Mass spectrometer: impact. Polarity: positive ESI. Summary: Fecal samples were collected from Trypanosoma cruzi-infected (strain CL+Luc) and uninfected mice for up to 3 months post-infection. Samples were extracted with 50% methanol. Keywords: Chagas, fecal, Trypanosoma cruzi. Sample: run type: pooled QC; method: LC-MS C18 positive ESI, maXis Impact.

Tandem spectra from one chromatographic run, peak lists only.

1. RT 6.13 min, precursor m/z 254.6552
{"m_z": [79.0618, 81.0766, 91.0607, 93.0765, 95.0928, 105.0766, 107.0921, 109.1071, 119.0914, 121.1065, 123.0443, 130.0524, 137.0589, 157.0752, 170.0828, 171.0909, 177.0921, 184.0986, 198.1162, 203.0628, 217.0795, 225.1367],
 "RelativeIntensity": [41, 36, 48, 47, 63, 57, 74, 56, 48, 44, 36, 35, 49, 35, 91, 38, 54, 49, 35, 43, 57, 100]}

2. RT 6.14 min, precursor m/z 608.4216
{"m_z": [357.2818, 358.2856, 431.2494, 432.2542, 447.2437, 449.2593, 450.2640, 467.2707, 468.2735],
 "RelativeIntensity": [100, 26, 14, 4, 11, 43, 11, 21, 6]}

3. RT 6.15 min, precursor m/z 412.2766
{"m_z": [95.0927, 107.0923, 109.1075, 119.0913, 133.1068, 135.1223, 147.1226, 149.1388, 161.1377, 163.1541, 175.1536, 195.1443, 201.1686, 215.1829, 221.1602, 243.2143, 247.1724, 261.1875, 275.2041, 357.2818, 358.2851, 395.2299],
 "RelativeIntensity": [11, 13, 13, 10, 10, 21, 17, 14, 18, 14, 11, 9, 11, 16, 9, 10, 16, 9, 11, 100, 24, 14]}

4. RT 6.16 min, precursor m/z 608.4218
{"m_z": [357.2820, 358.2850, 431.2496, 447.2429, 449.2592, 450.2625, 467.2704, 468.2735],
 "RelativeIntensity": [100, 25, 16, 11, 44, 12, 20, 5]}

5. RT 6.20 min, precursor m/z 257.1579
{"m_z": [81.0765, 91.0612, 93.0765, 95.0917, 105.0763, 107.0920, 109.1079, 119.0916, 143.0600, 147.1219, 149.1368, 150.0686, 157.0753, 170.0841, 171.0905, 177.0911, 184.0974, 197.1073, 207.0597, 217.0797, 225.1379, 234.1407],
 "RelativeIntensity": [27, 24, 35, 41, 33, 50, 32, 26, 26, 31, 24, 25, 31, 62, 28, 45, 40, 30, 29, 42, 100, 25]}

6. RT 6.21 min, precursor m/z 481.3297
{"m_z": [149.1012, 306.2837, 307.2840, 317.1837, 335.1919, 353.2028, 354.2077, 397.2739, 398.2766, 414.2395, 431.2504, 432.2508, 433.2625, 435.2422, 437.2668, 438.2705, 449.2617, 450.2660, 451.2661, 468.2745, 479.2852, 481.3300],
 "RelativeIntensity": [3, 28, 11, 3, 11, 8, 3, 6, 3, 4, 3, 9, 2, 2, 18, 4, 3, 8, 3, 3, 3, 100]}

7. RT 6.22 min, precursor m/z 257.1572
{"m_z": [81.0775, 93.0765, 95.0918, 105.0770, 107.0919, 109.1078, 119.0914, 123.0453, 130.0527, 147.1207, 150.0680, 170.0822, 171.0911, 177.0915, 178.0985, 184.0983, 197.1060, 199.0694, 203.0629, 217.0794, 225.1377, 234.1417],
 "RelativeIntensity": [25, 34, 24, 31, 50, 23, 21, 24, 25, 20, 20, 39, 24, 27, 27, 30, 29, 21, 22, 25, 100, 25]}

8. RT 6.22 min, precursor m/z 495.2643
{"m_z": [81.0789, 165.0939, 184.0796, 225.1328, 333.2443, 335.1900, 349.2081, 353.1994, 357.2839, 367.2258, 385.2343, 413.2417, 431.2457, 447.2327, 449.2522, 450.2612, 467.2663, 478.2729, 479.3121, 480.3142, 493.2397, 493.3122],
 "RelativeIntensity": [35, 31, 53, 35, 55, 32, 42, 78, 38, 100, 77, 49, 76, 55, 98, 34, 59, 31, 49, 36, 33, 45]}

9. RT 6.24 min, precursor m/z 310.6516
{"m_z": [81.0777, 105.0753, 119.0922, 131.0918, 145.1067, 157.1075, 159.1219, 173.1373, 186.0288, 202.0218, 204.0369, 220.0328, 222.0486, 227.1845, 230.0154, 238.0430, 239.1819, 240.0584, 248.0271, 266.0375, 267.0402, 284.0494],
 "RelativeIntensity": [7, 7, 12, 8, 8, 7, 9, 9, 9, 15, 11, 29, 20, 8, 15, 48, 7, 24, 34, 100, 16, 19]}

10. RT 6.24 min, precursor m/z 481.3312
{"m_z": [81.0771, 126.0266, 149.1018, 161.1363, 306.2823, 307.2877, 335.1949, 353.2043, 354.2050, 397.2755, 398.2732, 414.2437, 419.2514, 432.2536, 433.2551, 437.2663, 438.2614, 449.2596, 450.2620, 453.2518, 468.2726, 481.3311],
 "RelativeIntensity": [4, 3, 3, 4, 36, 15, 12, 10, 3, 6, 5, 3, 2, 8, 4, 19, 4, 4, 10, 3, 7, 100]}

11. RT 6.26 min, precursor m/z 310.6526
{"m_z": [133.1078, 145.1059, 147.1221, 159.1214, 171.1233, 184.0108, 185.1364, 186.0272, 199.1517, 202.0225, 204.0382, 213.1693, 220.0332, 222.0484, 230.0164, 238.0435, 239.0445, 240.0571, 248.0263, 266.0372, 267.0397, 284.0474],
 "RelativeIntensity": [7, 11, 12, 10, 6, 6, 7, 11, 8, 16, 15, 6, 21, 18, 19, 47, 9, 29, 51, 100, 8, 18]}

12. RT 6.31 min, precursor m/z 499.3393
{"m_z": [195.0061, 319.2478, 333.2458, 433.2817, 461.2937, 461.7958, 496.3258, 497.3131, 497.8053, 499.3399],
 "RelativeIntensity": [4, 5, 9, 5, 27, 12, 5, 100, 38, 83]}

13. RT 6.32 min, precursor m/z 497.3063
{"m_z": [105.0763, 106.0721, 123.1227, 131.0746, 184.0802, 201.1022, 333.2443, 335.1879, 353.2054, 367.2175, 371.2121, 385.2227, 413.2373, 431.2569, 433.2761, 449.2607, 450.2717, 461.2961, 461.7975, 467.2735, 495.3114, 497.3053],
 "RelativeIntensity": [4, 4, 4, 7, 11, 8, 7, 6, 7, 15, 4, 4, 4, 6, 5, 8, 4, 28, 13, 5, 20, 100]}

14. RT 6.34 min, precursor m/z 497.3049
{"m_z": [93.0779, 95.0927, 147.1202, 174.0942, 184.0776, 317.1897, 333.2461, 367.2146, 368.2220, 385.2321, 431.2469, 433.2844, 449.2644, 461.2956, 461.7890, 462.2681, 467.2747, 495.3103, 497.3070],
 "RelativeIntensity": [6, 5, 6, 5, 12, 5, 14, 20, 7, 11, 6, 9, 9, 47, 15, 6, 10, 38, 100]}

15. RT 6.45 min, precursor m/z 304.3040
{"m_z": [91.0615, 92.0649, 212.2426, 213.2456, 304.3039],
 "RelativeIntensity": [100, 4, 83, 12, 61]}

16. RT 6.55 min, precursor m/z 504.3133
{"m_z": [131.0770, 147.1249, 195.0032, 201.1045, 449.2533, 468.3003, 468.8064, 469.3070, 501.3586, 502.3621, 504.3128],
 "RelativeIntensity": [7, 6, 4, 11, 4, 43, 25, 7, 17, 14, 100]}

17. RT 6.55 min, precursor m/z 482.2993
{"m_z": [126.0287, 131.0770, 149.1026, 174.0981, 184.0801, 201.0971, 269.1943, 308.2986, 309.3051, 437.2682, 446.2859, 446.7910, 464.2930, 482.3002],
 "RelativeIntensity": [5, 6, 7, 5, 7, 6, 6, 44, 7, 8, 31, 17, 7, 100]}

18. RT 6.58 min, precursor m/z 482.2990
{"m_z": [99.0865, 135.1229, 149.1031, 201.1022, 230.1204, 308.2978, 309.3015, 437.2668, 446.2858, 446.7874, 447.2991, 479.3765, 482.2986],
 "RelativeIntensity": [5, 6, 7, 10, 5, 45, 12, 6, 20, 10, 6, 5, 100]}

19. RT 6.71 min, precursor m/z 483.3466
{"m_z": [201.1696, 308.2973, 446.2803, 480.2711, 481.3271, 483.3473],
 "RelativeIntensity": [3, 7, 3, 3, 15, 100]}

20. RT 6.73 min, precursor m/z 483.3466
{"m_z": [109.1080, 149.0980, 188.0764, 308.2963, 337.2026, 464.2915, 481.3260, 483.3464],
 "RelativeIntensity": [3, 2, 3, 3, 2, 3, 17, 100]}

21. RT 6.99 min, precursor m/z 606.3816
{"m_z": [103.0832, 117.0966, 131.0754, 172.9482, 199.0252, 230.1205, 259.1419, 327.1777, 523.2554, 539.2786, 570.3083, 570.3698, 570.8715, 571.3790, 571.8706, 603.3851, 604.4055, 606.3795],
 "RelativeIntensity": [4, 3, 8, 3, 6, 3, 3, 2, 2, 3, 3, 21, 13, 9, 2, 7, 4, 100]}

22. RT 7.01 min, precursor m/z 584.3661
{"m_z": [89.0656, 103.0811, 117.0969, 131.0764, 164.9240, 194.1122, 201.0997, 230.1192, 259.1435, 501.3213, 517.3078, 519.3347, 537.3452, 548.3548, 548.8563, 549.3597, 549.8661, 581.4438, 584.3666],
 "RelativeIntensity": [2, 2, 3, 8, 1, 2, 3, 2, 2, 2, 2, 2, 2, 27, 11, 6, 2, 1, 100]}

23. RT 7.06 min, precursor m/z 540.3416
{"m_z": [99.0874, 115.0819, 117.0974, 131.0750, 175.1381, 242.2879, 361.1849, 504.3306, 504.8303, 505.3381, 537.3154, 540.3401],
 "RelativeIntensity": [1, 1, 2, 3, 2, 3, 2, 13, 7, 2, 1, 100]}

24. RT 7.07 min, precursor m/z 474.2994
{"m_z": [95.0921, 131.0756, 135.1266, 165.0955, 194.1129, 201.0118, 230.1211, 246.0287, 270.0357, 281.1486, 438.2912, 438.7950, 439.2852, 439.7958, 451.2715, 474.3018],
 "RelativeIntensity": [5, 6, 5, 6, 4, 3, 6, 4, 4, 4, 34, 18, 5, 5, 5, 100]}

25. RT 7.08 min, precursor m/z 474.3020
{"m_z": [131.0892, 133.1081, 165.0982, 194.1116, 201.0997, 230.1225, 259.1451, 438.2901, 438.7929, 439.2899, 439.7966, 451.2769, 474.3020],
 "RelativeIntensity": [3, 3, 6, 4, 4, 3, 5, 32, 17, 6, 3, 3, 100]}

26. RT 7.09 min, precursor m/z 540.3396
{"m_z": [117.0968, 131.0806, 175.1415, 242.2925, 477.2720, 504.3333, 504.8286, 511.3335, 540.3417],
 "RelativeIntensity": [2, 2, 2, 1, 2, 4, 3, 3, 100]}

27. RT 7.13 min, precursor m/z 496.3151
{"m_z": [116.0774, 123.1237, 124.0443, 451.2724, 460.8016, 496.3163],
 "RelativeIntensity": [6, 5, 8, 7, 10, 100]}

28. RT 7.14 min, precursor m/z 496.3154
{"m_z": [116.0796, 123.1268, 124.0458, 389.2170, 451.2728, 460.3003, 460.8053, 493.2761, 496.3127],
 "RelativeIntensity": [5, 4, 4, 5, 4, 7, 5, 4, 100]}

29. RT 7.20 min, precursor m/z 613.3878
{"m_z": [99.0881, 103.0789, 117.0975, 131.0768, 142.9453, 441.3376, 577.3772, 577.8799, 578.3839, 613.3868],
 "RelativeIntensity": [3, 2, 2, 18, 2, 4, 32, 20, 7, 100]}

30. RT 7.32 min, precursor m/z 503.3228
{"m_z": [122.0338, 131.0768, 341.3089, 389.2426, 467.2570, 467.3121, 467.8148, 468.3160, 468.8130, 500.3603, 501.3514, 503.3217],
 "RelativeIntensity": [3, 7, 3, 3, 3, 37, 24, 9, 3, 2, 11, 100]}

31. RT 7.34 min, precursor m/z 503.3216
{"m_z": [122.0355, 131.0756, 288.1630, 451.2792, 461.2720, 467.3105, 467.8139, 468.3141, 487.3126, 501.3535, 503.3217],
 "RelativeIntensity": [3, 5, 2, 3, 3, 44, 29, 11, 3, 11, 100]}

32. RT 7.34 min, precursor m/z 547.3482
{"m_z": [99.0859, 115.0816, 117.0959, 131.0749, 233.1826, 236.0733, 313.1985, 317.1588, 341.3132, 375.2012, 433.2447, 487.2964, 491.2831, 505.3216, 511.3353, 512.3386, 518.3469, 518.8532, 523.3376, 541.3350, 545.3545, 547.3487],
 "RelativeIntensity": [1, 1, 2, 1, 1, 1, 1, 1, 1, 2, 1, 1, 1, 1, 3, 1, 2, 2, 1, 1, 1, 100]}

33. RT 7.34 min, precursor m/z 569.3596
{"m_z": [103.0456, 117.0975, 131.0758, 142.9451, 371.2463, 533.3496, 533.8513, 535.3121, 540.3611, 569.3613],
 "RelativeIntensity": [2, 1, 2, 2, 2, 3, 2, 2, 1, 100]}

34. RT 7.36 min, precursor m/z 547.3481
{"m_z": [103.0465, 117.0958, 131.0751, 184.0778, 317.1567, 341.3125, 433.2446, 487.2931, 491.2782, 505.3167, 511.3419, 511.8413, 518.3475, 523.3311, 524.3424, 545.3666, 547.3480],
 "RelativeIntensity": [2, 3, 2, 3, 1, 1, 2, 2, 2, 2, 3, 1, 2, 3, 2, 1, 100]}

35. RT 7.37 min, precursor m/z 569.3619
{"m_z": [103.0442, 142.9462, 175.1394, 361.1836, 477.2690, 533.3494, 533.8539, 540.3521, 569.3621],
 "RelativeIntensity": [4, 2, 2, 2, 3, 5, 3, 3, 100]}

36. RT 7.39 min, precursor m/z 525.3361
{"m_z": [104.1124, 117.0964, 155.0141, 184.0784, 341.3038, 455.3393, 489.3280, 496.3285, 525.3348],
 "RelativeIntensity": [3, 3, 3, 18, 4, 3, 4, 7, 100]}

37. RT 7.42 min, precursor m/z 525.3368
{"m_z": [104.1138, 108.0925, 184.0789, 341.3102, 447.2570, 455.3340, 487.3207, 489.3117, 496.3256, 506.3526, 523.3239, 525.3361],
 "RelativeIntensity": [2, 2, 18, 4, 2, 2, 2, 2, 3, 2, 2, 100]}

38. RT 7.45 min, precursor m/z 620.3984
{"m_z": [117.0959, 131.0774, 353.2003, 371.2185, 540.0147, 584.3261, 584.3857, 584.8829, 585.3870, 617.3654, 620.3954],
 "RelativeIntensity": [4, 6, 4, 3, 5, 4, 12, 9, 4, 3, 100]}

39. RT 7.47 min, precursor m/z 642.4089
{"m_z": [81.0399, 103.0826, 131.0758, 165.0978, 166.0981, 173.1205, 175.1384, 199.0276, 233.1789, 255.1576, 321.2433, 346.2735, 469.3667, 470.3693, 471.3816, 606.3989, 606.8966, 607.4033, 609.3821, 627.4094, 639.4127, 642.4082],
 "RelativeIntensity": [2, 3, 4, 9, 3, 2, 3, 3, 2, 2, 2, 2, 14, 5, 2, 9, 8, 3, 2, 2, 2, 100]}

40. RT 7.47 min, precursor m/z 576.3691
{"m_z": [131.0755, 175.1414, 540.3597, 540.8585, 541.3604, 547.3692, 576.3704],
 "RelativeIntensity": [12, 3, 20, 15, 8, 3, 100]}

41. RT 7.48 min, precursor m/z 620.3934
{"m_z": [103.0846, 117.0984, 131.0764, 165.0959, 175.1356, 321.2393, 353.1994, 371.2132, 584.3835, 584.8932, 585.3942, 617.4100, 618.3994, 620.3940],
 "RelativeIntensity": [2, 4, 7, 3, 2, 2, 3, 3, 13, 6, 3, 2, 2, 100]}

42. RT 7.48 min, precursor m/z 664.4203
{"m_z": [131.0768, 628.4000, 628.9228, 635.4166, 661.4459, 664.4232],
 "RelativeIntensity": [3, 5, 2, 3, 3, 100]}

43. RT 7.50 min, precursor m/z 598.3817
{"m_z": [103.0442, 103.0840, 117.0973, 123.0500, 131.0767, 175.1406, 233.1802, 361.1882, 562.3734, 562.8752, 563.3790, 569.3779, 595.2832, 598.3817],
 "RelativeIntensity": [1, 2, 3, 2, 3, 3, 1, 2, 5, 4, 2, 2, 1, 100]}

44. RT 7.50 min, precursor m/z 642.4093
{"m_z": [117.0955, 131.0745, 165.0956, 175.1376, 199.0259, 201.1070, 233.1754, 331.2165, 333.1565, 343.2263, 365.1970, 389.2531, 391.1944, 469.3639, 470.3704, 606.3993, 606.8869, 607.4000, 642.4075],
 "RelativeIntensity": [2, 5, 5, 2, 1, 1, 2, 2, 2, 2, 1, 2, 3, 6, 2, 4, 3, 2, 100]}

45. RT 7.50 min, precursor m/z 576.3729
{"m_z": [117.0963, 131.0744, 540.3521, 540.8550, 541.3552, 547.8715, 573.3572, 576.3692],
 "RelativeIntensity": [4, 4, 7, 3, 3, 2, 2, 100]}

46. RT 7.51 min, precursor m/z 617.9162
{"m_z": [103.0463, 117.0976, 131.0765, 165.0929, 175.1396, 289.1299, 405.2234, 463.2488, 579.3362, 584.3856, 584.8752, 585.3987, 591.3842, 591.9012, 614.4105, 615.4205, 616.3519],
 "RelativeIntensity": [46, 93, 38, 28, 51, 27, 37, 28, 33, 100, 37, 36, 38, 60, 84, 42, 43]}

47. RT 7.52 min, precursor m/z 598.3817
{"m_z": [59.0579, 103.0441, 117.0978, 131.0764, 137.1135, 175.1386, 233.1794, 361.1860, 389.2508, 419.2367, 429.2941, 477.2699, 535.3146, 562.3699, 562.8831, 563.3686, 569.3773, 569.8897, 593.3561, 595.2915, 598.3812],
 "RelativeIntensity": [1, 2, 3, 1, 1, 1, 1, 1, 1, 2, 1, 1, 1, 3, 1, 1, 3, 3, 1, 1, 100]}

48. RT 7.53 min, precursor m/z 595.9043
{"m_z": [99.0864, 103.0458, 117.0972, 157.1090, 175.1379, 233.1766, 303.1516, 361.1864, 371.2499, 419.2162, 477.2697, 535.3110, 562.3708, 562.8658, 563.3904, 569.3818, 592.4001, 593.3500],
 "RelativeIntensity": [40, 39, 94, 29, 70, 36, 47, 32, 37, 43, 46, 34, 100, 63, 34, 90, 33, 51]}

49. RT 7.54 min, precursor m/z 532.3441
{"m_z": [131.0774, 230.1203, 473.2982, 487.3144, 496.3332, 496.8351, 497.3380, 532.3431],
 "RelativeIntensity": [8, 2, 2, 3, 30, 24, 7, 100]}

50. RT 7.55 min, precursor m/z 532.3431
{"m_z": [131.0769, 403.2297, 496.3315, 496.8337, 497.3324, 497.8546, 532.3422],
 "RelativeIntensity": [5, 3, 42, 19, 9, 2, 100]}

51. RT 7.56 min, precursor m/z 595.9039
{"m_z": [103.0463, 108.0916, 115.0825, 117.0982, 118.1006, 157.1086, 175.1385, 233.1781, 255.1595, 361.1805, 362.1896, 419.2286, 477.2639, 535.3085, 562.3662, 562.8791, 569.3943, 569.8798, 592.3959, 592.8898, 593.3547, 594.3591],
 "RelativeIntensity": [56, 26, 26, 77, 31, 30, 100, 30, 35, 44, 29, 64, 33, 38, 77, 35, 35, 70, 42, 43, 60, 30]}

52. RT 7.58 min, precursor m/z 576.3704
{"m_z": [117.0966, 175.1380, 233.1781, 276.0671, 317.1646, 375.2023, 433.2413, 491.2836, 540.3638, 541.3575, 547.3622, 547.8672, 573.3591, 576.3696],
 "RelativeIntensity": [1, 1, 1, 2, 1, 2, 2, 2, 1, 1, 2, 1, 1, 100]}

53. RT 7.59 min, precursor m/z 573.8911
{"m_z": [89.0693, 103.0447, 117.0951, 175.1391, 233.1785, 276.0676, 313.2011, 375.2049, 433.2415, 491.2914, 540.3646, 547.3589, 549.3197],
 "RelativeIntensity": [39, 39, 100, 43, 40, 39, 42, 56, 63, 50, 53, 93, 64]}

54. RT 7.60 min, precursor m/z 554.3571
{"m_z": [331.1892, 389.2079, 447.2646, 505.3028, 518.3431, 525.3436, 525.8511, 554.3559],
 "RelativeIntensity": [2, 2, 2, 2, 3, 3, 3, 100]}

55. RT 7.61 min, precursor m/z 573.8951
{"m_z": [89.0655, 117.0983, 133.0884, 175.1387, 276.0659, 375.1999, 540.3564, 547.3699, 547.8685],
 "RelativeIntensity": [71, 76, 54, 100, 38, 62, 41, 39, 50]}

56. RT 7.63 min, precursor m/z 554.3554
{"m_z": [81.0387, 117.0983, 133.0940, 157.1088, 175.1393, 389.2260, 525.3609, 525.8572, 526.3569, 554.3546],
 "RelativeIntensity": [2, 3, 2, 2, 2, 3, 4, 4, 2, 100]}

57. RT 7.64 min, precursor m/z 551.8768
{"m_z": [81.0387, 175.1388, 233.1814, 331.1729, 389.2411, 518.3473, 525.3475, 525.8558],
 "RelativeIntensity": [22, 25, 18, 20, 18, 27, 100, 40]}

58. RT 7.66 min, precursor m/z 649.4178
{"m_z": [117.0957, 131.0769, 613.4060, 613.9025, 614.4102, 647.4022, 647.4375, 649.4155],
 "RelativeIntensity": [5, 11, 11, 8, 3, 3, 4, 100]}

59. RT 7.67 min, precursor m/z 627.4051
{"m_z": [103.0840, 131.0763, 175.1376, 591.3890, 591.9002, 592.3983, 598.3944, 624.3716, 627.4036],
 "RelativeIntensity": [3, 11, 3, 12, 13, 5, 3, 3, 100]}

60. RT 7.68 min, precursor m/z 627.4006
{"m_z": [117.0954, 131.0748, 591.3904, 591.8914, 592.3952, 625.4039, 627.4012],
 "RelativeIntensity": [3, 7, 16, 8, 4, 2, 100]}
